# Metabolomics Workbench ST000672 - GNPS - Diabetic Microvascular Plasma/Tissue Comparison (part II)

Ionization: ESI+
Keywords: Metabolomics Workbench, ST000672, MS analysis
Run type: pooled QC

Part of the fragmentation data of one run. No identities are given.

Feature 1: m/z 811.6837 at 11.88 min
146.9828,6 184.0734,98 207.9982,9 264.2697,12 265.2703,9 606.5507,13 613.6029,8 626.5247,11 627.5242,6 628.5340,40 631.6199,38 649.6303,5 691.6583,7 713.6361,20 751.4706,10 751.5123,6 752.5270,74 752.5981,12 793.6721,100

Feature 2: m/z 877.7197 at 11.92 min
575.4974,3 576.5084,4 577.5157,20 578.5207,38 579.5230,2 580.5372,3 595.4619,1 597.4772,1 602.5264,1 603.5318,11 604.5374,27 605.5331,1 606.5557,1 621.4841,1 692.6522,2 760.5701,1 790.6198,1 817.5568,1 860.7784,1 877.7178,100

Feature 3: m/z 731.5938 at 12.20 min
184.0728,45 295.3193,4 307.3005,4 308.2994,3 339.2896,91 340.2927,100 341.2973,3 392.2923,48 393.2955,48 462.2977,3 463.2984,5 589.5592,3 590.5571,41 633.5309,4 633.5732,3 713.5633,11

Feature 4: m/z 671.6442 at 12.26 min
88.1153,1 123.1184,2 611.3604,1 635.0990,5 635.6059,1 671.6435,100

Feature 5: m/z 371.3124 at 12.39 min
57.0719,3 59.0645,27 73.0467,5 88.1134,47 89.1195,7 101.0619,8 102.1287,18 111.0417,9 111.0484,4 129.0544,34 142.0904,2 147.0634,8 241.1777,9 250.9861,6 259.1921,10 266.9996,35 268.2671,2 281.0519,5 284.1587,7 284.1933,14 311.1276,18 354.2193,3 354.2349,7 355.0690,33 371.3097,100

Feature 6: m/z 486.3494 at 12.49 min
59.0648,1 88.1141,30 102.1279,3 269.1126,1 321.2050,8 399.2467,2 426.0994,1 456.3183,1 456.3369,4 469.2496,1 486.3527,100

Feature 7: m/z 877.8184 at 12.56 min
265.2529,2 575.4976,6 576.5040,6 577.5171,54 578.5202,100 579.5201,5 580.5382,7 595.4709,2 597.4816,5 603.5319,33 604.5355,66 606.5503,3 621.4775,3 692.6531,7 790.6162,3 860.7651,5 860.7911,3 874.9561,2

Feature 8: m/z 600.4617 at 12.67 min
88.1136,1 89.0609,1 133.0858,4 177.1100,2 266.9963,1 327.1893,1 383.3172,7 415.2557,19 439.3760,4 459.2361,2 505.1645,3 518.3214,4 540.2012,2 583.4349,3 583.4500,1 600.4651,100

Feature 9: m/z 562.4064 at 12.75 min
88.1130,19 102.1255,2 562.3998,100

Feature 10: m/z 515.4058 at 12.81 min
55.0215,6 88.1139,51 89.0087,4 89.1154,6 102.1276,36 115.0195,7 116.1465,5 143.0165,62 161.0241,3 329.2124,84 414.2592,8 414.2760,17 437.2168,34 455.2241,100

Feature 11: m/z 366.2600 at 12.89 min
88.1136,50 102.1286,1 201.0463,12 203.0531,1 204.0561,2 223.1091,2 265.1613,1 279.0935,100 282.1858,1 296.9197,1 366.2618,19

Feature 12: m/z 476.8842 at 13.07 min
86.0978,12 88.1143,100 416.9862,26

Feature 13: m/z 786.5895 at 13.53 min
184.0723,17 185.0824,1 207.9994,1 395.3485,1 601.5154,4 603.5555,1 624.6100,1 624.6349,1 629.5726,1 645.4879,3 688.6313,2 689.5286,1 725.4837,1 726.4936,1 726.7464,1 728.5421,1 768.5096,1 768.5618,1 768.7374,1 769.4850,1 784.0869,1 786.5983,100

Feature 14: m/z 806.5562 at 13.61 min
184.0739,12 413.2654,1 414.2693,3 415.2734,3 416.2751,1 689.6389,1 690.6522,1 691.6509,10 719.4788,1 721.4656,1 721.4869,1 743.4618,2 746.5061,1 770.4663,1 806.5677,100

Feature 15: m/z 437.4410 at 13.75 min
59.0615,4 84.0827,3 88.1134,100 89.1175,3 102.1303,6 127.0844,2 149.0251,19 150.0278,7 155.0105,3 167.0315,2 256.9646,23 265.2542,2 294.1718,4 336.1840,5 339.2903,47 350.1947,4 350.2147,9 350.3422,16 377.2008,27 377.2474,17 392.2906,22 419.2553,19 420.3224,13 437.4476,87

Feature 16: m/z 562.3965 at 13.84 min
88.1141,17 88.9844,1 102.1273,1 123.0808,1 125.1050,1 165.0358,1 172.1339,1 227.0744,1 359.1698,1 378.2137,1 414.2795,1 415.2318,1 429.1999,1 446.2837,1 475.2567,1 475.2975,1 475.3237,1 482.4058,1 502.1000,2 502.1398,3 502.2710,2 502.3090,1 502.3341,1 504.2018,2 527.2809,2 545.3755,2 562.4026,100

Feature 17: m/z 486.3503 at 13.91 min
59.0631,1 88.1132,30 102.1296,3 132.1388,1 269.1084,5 321.2034,3 403.1947,1 426.1721,2 456.3522,4 486.3515,100

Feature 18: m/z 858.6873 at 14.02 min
184.0731,11 673.6102,4 763.5047,1 773.5229,4 775.5417,1 793.5411,1 793.5563,1 798.5237,3 858.6925,100

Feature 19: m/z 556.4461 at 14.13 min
89.0606,2 133.0855,5 177.1113,3 282.1499,1 371.2277,23 413.2693,3 414.2745,1 539.4138,5 556.4390,100

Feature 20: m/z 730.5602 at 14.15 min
184.0728,3 265.2516,2 294.3147,5 307.2980,3 339.2893,100 340.2915,5 341.2958,1 341.3059,4 390.2766,1 391.2846,3 392.2906,49 448.3256,3 462.3015,7 589.5475,22 615.5751,3 712.5623,6

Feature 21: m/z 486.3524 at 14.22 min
88.1137,30 102.1306,3 132.1445,3 269.1056,1 321.2021,3 321.2200,2 322.2061,1 343.1313,2 399.2553,2 403.1992,2 456.3299,4 456.3465,2 486.3534,100

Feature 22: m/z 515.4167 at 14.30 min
55.0226,3 88.1138,15 89.0064,1 89.1170,1 102.1281,9 115.0197,2 125.1092,1 143.0158,11 161.0283,1 329.2150,18 413.2679,1 414.2474,1 414.2685,3 437.2126,7 455.2195,14 515.4163,100

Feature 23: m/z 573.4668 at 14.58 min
59.0629,12 88.1117,1 88.1152,2 413.2659,1 415.2639,1 453.1744,4 513.1840,7 513.2231,1 556.2635,5 573.4666,100

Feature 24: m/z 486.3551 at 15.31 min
59.0621,1 88.1142,20 102.1271,1 132.1475,1 486.3532,100

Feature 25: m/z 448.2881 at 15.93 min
88.1141,21 102.1294,5 149.0226,1 150.0214,1 283.9541,3 343.9977,2 365.1979,2 378.9064,5 378.9221,4 388.0058,6 431.3111,4 448.2937,100

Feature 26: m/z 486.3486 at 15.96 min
59.0662,12 88.1129,100 100.1137,4 102.1304,7 111.0464,4 173.0765,6 212.0573,3 213.1140,5 229.9955,5 236.0052,7 244.9777,6 260.0128,34 269.1157,27 281.0930,8 299.1647,4 302.1136,8 321.2131,36 322.0139,6 340.0211,7 343.1304,7 363.0178,9 385.2335,7 398.0608,5 399.2387,9 399.2607,7 401.2266,9 404.0559,5 413.2631,5 425.9711,7 426.0512,28 426.1639,4 433.2201,7 443.2481,2

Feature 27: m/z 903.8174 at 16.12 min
184.0721,2 265.2532,1 266.2584,1 601.5169,4 602.5280,7 603.5323,28 604.5379,54 605.5507,4 606.5528,8 621.4887,3 623.5128,3 630.5379,1 718.6813,4 816.5955,1 816.6446,4 821.6887,1 821.7193,1 840.5250,3 843.5621,2 843.8035,1 845.6848,5 886.7940,7 900.8893,1 900.9726,1 903.8158,100

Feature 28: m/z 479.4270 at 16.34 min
88.1135,100 89.1167,24 413.2661,1

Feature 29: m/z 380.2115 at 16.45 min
60.0853,4 88.1141,16 98.9769,4 102.1285,100 133.9842,5 195.1252,8 201.0486,12 234.8989,5 237.1352,6 251.0429,6 256.9642,20 258.9727,5 259.9386,44 260.9456,4 277.9523,6 279.0941,83 279.1395,4 285.9480,12 286.9688,5 293.1883,10 297.1541,7 297.2053,8 301.8793,29 319.8724,16 319.9497,12 320.0002,6 320.1572,9 320.2221,5 338.1901,5 338.9658,16 345.1752,6 361.8571,4 363.2828,5 363.3204,8 380.2129,68

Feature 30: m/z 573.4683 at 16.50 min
59.0636,18 88.1109,1 88.1215,2 89.0628,1 252.9888,4 253.9842,1 313.2770,3 316.8382,1 364.9208,1 365.1338,2 365.1513,1 387.1577,1 397.1736,1 410.2123,2 413.2739,1 414.2715,5 415.2661,3 453.1863,11 453.2249,4 469.0959,2 469.1607,1 512.2013,3 513.1505,1 513.1954,5 513.3199,1 522.3095,7 538.4870,6 555.1606,3 556.2819,3 556.3369,2 556.4301,6 573.4650,100

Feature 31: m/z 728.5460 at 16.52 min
121.0989,1 264.2693,1 282.2839,1 287.2358,1 287.2740,1 292.3079,2 305.2860,1 308.2921,1 337.1039,1 337.2723,1 339.2893,37 390.2765,19 413.2574,1 462.2863,3 464.3077,1 545.4529,1 548.5387,1 564.8852,1 565.5194,1 569.5312,1 587.5395,10 608.2026,1 613.5473,3 630.6105,1 663.4108,1 669.4197,1 669.4566,1 710.5253,1 710.5785,3 711.5405,2 728.5549,100

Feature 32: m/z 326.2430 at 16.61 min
59.0517,2 88.1134,100 89.1170,4 102.1293,7 107.9674,8 127.0833,2 181.0157,7 225.1636,3 239.1561,7 265.9569,17 265.9842,2 265.9964,10 284.1627,3 309.1413,2 309.1617,3 309.1937,7 309.2258,14 309.2449,3

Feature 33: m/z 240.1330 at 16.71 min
73.0299,1 84.0822,4 85.0404,25 88.1145,1 89.0598,1 96.9969,2 101.9502,1 102.0900,1 103.1322,1 114.0335,2 127.0868,54 139.1214,1 149.0218,4 153.1003,1 153.1108,1 155.1170,1 157.0921,1 157.1057,1 157.9754,2 164.0828,5 177.0543,2 180.9782,19 195.1234,3 198.0915,6 198.1174,3 198.1566,1 223.0959,2 223.1022,1 223.1167,4 223.1335,2 240.1342,100

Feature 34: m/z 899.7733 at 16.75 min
184.0738,15 599.5016,37 600.5046,77 601.5164,53 602.5192,100 603.5277,8 604.5336,4 714.6536,11 812.6218,6 839.4977,6 839.5573,7 882.7599,49

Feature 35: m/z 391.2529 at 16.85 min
57.0729,2 71.0870,3 113.1331,2 121.0287,2 149.0234,100 167.0338,12 261.1490,2 279.1592,7

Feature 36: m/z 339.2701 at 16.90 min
84.0856,13 85.0424,7 88.1144,18 89.1164,7 98.9775,59 102.1306,94 114.9605,6 143.1187,8 158.9968,69 159.0326,7 176.9540,10 180.9757,15 196.1315,8 198.9618,7 214.9507,18 219.0247,35 219.0546,19 233.1549,24 237.0119,22 252.1731,21 256.1302,9 256.2036,8 256.9643,100 256.9987,9 274.9700,7 278.8948,8 278.9517,29 279.0210,15 279.0572,71 279.1754,7 280.0911,8 297.1899,14 305.0456,7 320.9547,42 321.2044,11 322.2273,20

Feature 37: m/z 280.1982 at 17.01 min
84.0824,4 88.1136,19 89.1155,5 98.9759,100 99.9797,25 113.0610,5 137.0341,6 149.0224,30 150.0266,42 151.0850,5 154.0598,5 154.0972,5 158.9971,31 159.0324,40 159.9074,8 159.9994,23 160.0361,42 160.9858,7 179.0892,5 196.1099,6 196.1444,5 201.0448,11 202.0495,23 205.0878,5 206.0903,9 219.0536,5 219.0891,6 220.0211,6 220.0558,21 220.0923,11 221.1378,6 227.1242,4 238.1541,21 245.1378,6 252.1703,7 263.1460,7

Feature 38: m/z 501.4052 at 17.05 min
59.0611,1 88.1146,21 102.1287,12 111.0518,2 111.0841,1 111.0953,1 121.0590,2 181.0858,2 279.0583,1 323.2184,2 327.1469,2 346.9427,1 351.1842,3 375.9669,2 381.0386,4 381.1797,6 397.1084,3 397.1928,3 413.2649,17 416.2628,3 440.9954,4 441.0704,1 441.0876,5 441.1044,2 441.1440,1 441.1663,7 441.2167,4 441.3338,1 457.1419,4 466.2821,7 466.3047,6 466.4014,2 466.4380,4 483.3246,3 483.3929,3 501.4012,100

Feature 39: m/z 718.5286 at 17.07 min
184.0730,6 387.0045,1 554.1825,1 554.9120,3 577.4709,2 577.5180,26 601.6390,4 603.5336,100 611.2388,3 611.2657,3 633.2711,1 658.2275,1 659.0117,2 701.5148,9

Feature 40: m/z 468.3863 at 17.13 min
88.1132,6 89.0587,3 102.1312,3 133.0842,6 177.1091,1 177.1185,1 263.0238,3 283.1747,41 451.3576,17 468.3890,100
